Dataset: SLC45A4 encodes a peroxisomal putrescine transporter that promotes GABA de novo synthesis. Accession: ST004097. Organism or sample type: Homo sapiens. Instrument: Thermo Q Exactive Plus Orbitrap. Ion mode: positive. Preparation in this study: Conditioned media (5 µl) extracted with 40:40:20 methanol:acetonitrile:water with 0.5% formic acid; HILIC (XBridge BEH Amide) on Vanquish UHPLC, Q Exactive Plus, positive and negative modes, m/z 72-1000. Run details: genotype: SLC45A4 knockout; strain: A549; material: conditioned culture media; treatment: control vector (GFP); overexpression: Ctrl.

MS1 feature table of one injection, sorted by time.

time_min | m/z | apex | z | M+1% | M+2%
15.35 | 197.090 | 6.9e4 | - | - | -
15.36 | 584.356 | 4.6e4 | - | - | -
15.36 | 437.792 | 4.0e4 | - | - | -
15.37 | 154.123 | 3.7e4 | - | - | -
15.38 | 233.100 | 5.3e4 | - | - | -
15.38 | 220.044 | 3.7e4 | - | - | -
15.39 | 157.083 | 4.0e4 | - | - | -
15.39 | 437.291 | 8.7e4 | - | - | -
15.39 | 650.396 | 4.8e4 | - | - | -
15.39 | 141.102 | 4.5e4 | - | - | -
15.39 | 354.264 | 3.9e4 | - | - | -
15.40 | 168.946 | 4.3e4 | - | - | -
15.40 | 94.066 | 3.8e4 | - | - | -
15.40 | 261.131 | 3.7e4 | - | - | -
15.41 | 198.113 | 4.2e4 | - | - | -
15.42 | 224.121 | 3.8e4 | - | - | -
15.42 | 459.304 | 7.9e4 | - | - | -
15.42 | 420.279 | 5.7e4 | - | - | -
15.42 | 503.330 | 5.7e4 | - | - | -
15.42 | 495.314 | 4.6e4 | - | - | -
15.42 | 255.120 | 3.9e4 | - | - | -
15.42 | 309.217 | 3.7e4 | - | - | -
15.43 | 144.928 | 9.2e4 | - | - | -
15.43 | 540.330 | 4.2e4 | - | - | -
15.46 | 158.056 | 3.9e4 | - | - | -
15.48 | 104.993 | 1.8e5 | - | - | -
15.48 | 281.048 | 8.2e4 | - | - | -
15.48 | 222.005 | 8.6e4 | - | - | -
15.48 | 132.066 | 3.9e4 | - | - | -
15.49 | 351.178 | 5.5e4 | - | - | -
15.49 | 284.134 | 4.2e4 | - | - | -
15.50 | 446.260 | 4.6e4 | - | - | -
15.50 | 473.301 | 4.2e4 | - | - | -
15.50 | 268.176 | 4.1e4 | - | - | -
15.50 | 223.046 | 3.9e4 | - | - | -
15.50 | 256.155 | 3.7e4 | - | - | -
15.51 | 298.150 | 7.0e4 | - | - | -
15.51 | 407.262 | 3.8e4 | - | - | -
15.52 | 451.288 | 4.8e4 | - | - | -
15.52 | 495.315 | 3.9e4 | - | - | -
15.52 | 327.201 | 4.6e4 | - | - | -
15.52 | 504.302 | 4.5e4 | - | - | -
15.52 | 335.181 | 4.4e4 | - | - | -
15.53 | 437.792 | 4.0e4 | - | - | -
15.54 | 237.196 | 4.0e4 | - | - | -
15.55 | 474.291 | 7.1e4 | - | - | -
15.55 | 200.005 | 3.7e4 | - | - | -
15.55 | 402.234 | 8.2e4 | - | - | -
15.55 | 262.982 | 5.7e4 | - | - | -
15.55 | 368.254 | 5.1e4 | - | - | -
15.55 | 329.007 | 4.8e4 | - | - | -
15.55 | 261.131 | 4.3e4 | - | - | -
15.55 | 724.469 | 4.0e4 | - | - | -
15.56 | 119.086 | 6.2e4 | - | - | -
15.58 | 186.996 | 7.6e4 | - | - | -
15.58 | 166.055 | 4.6e4 | - | - | -
15.58 | 205.033 | 4.4e4 | - | - | -
15.59 | 222.113 | 5.9e4 | - | - | -
15.59 | 134.118 | 5.1e4 | - | - | -
15.59 | 173.129 | 4.9e4 | - | - | -
15.59 | 124.024 | 5.3e4 | - | - | -
15.60 | 183.062 | 7.7e4 | - | - | -
15.60 | 224.121 | 4.4e4 | - | - | -
15.60 | 257.933 | 4.1e4 | - | - | -
15.60 | 473.302 | 4.1e4 | - | - | -
15.61 | 247.004 | 1.3e5 | - | - | -
15.62 | 225.072 | 1.4e5 | - | - | -
15.62 | 342.177 | 4.5e4 | - | - | -
15.62 | 200.023 | 1.2e5 | - | - | -
15.62 | 139.012 | 5.0e4 | - | - | -
15.63 | 416.249 | 1.0e5 | - | - | -
15.63 | 175.001 | 7.8e4 | - | - | -
15.63 | 116.090 | 7.8e4 | - | - | -
15.63 | 342.212 | 7.2e4 | - | - | -
15.63 | 429.275 | 4.9e4 | - | - | -
15.63 | 245.100 | 4.3e4 | - | - | -
15.63 | 280.954 | 4.2e4 | - | - | -
15.63 | 386.202 | 3.8e4 | - | - | -
15.64 | 206.028 | 9.7e4 | - | - | -
15.64 | 152.203 | 8.3e4 | - | - | -
15.64 | 460.276 | 7.5e4 | - | - | -
15.64 | 203.223 | 6.4e4 | - | - | -
15.64 | 206.078 | 6.4e4 | - | - | -
15.64 | 414.270 | 4.1e4 | - | - | -
15.64 | 329.007 | 4.1e4 | - | - | -
15.64 | 302.244 | 3.7e4 | - | - | -
15.64 | 358.207 | 1.5e5 | - | - | -
15.64 | 184.046 | 1.3e5 | - | - | -
15.64 | 140.002 | 1.2e5 | - | - | -
15.65 | 183.113 | 4.0e4 | - | - | -
15.65 | 241.050 | 6.4e4 | - | - | -
15.66 | 119.082 | 5.7e4 | - | - | -
15.66 | 200.989 | 5.5e4 | - | - | -
15.66 | 211.095 | 5.4e4 | - | - | -
15.66 | 206.129 | 4.2e4 | - | - | -
15.66 | 167.049 | 1.2e5 | - | - | -
15.66 | 252.171 | 8.6e4 | - | - | -
15.66 | 244.166 | 7.1e4 | - | - | -
15.66 | 241.105 | 5.4e4 | - | - | -
15.66 | 157.170 | 4.9e4 | - | - | -
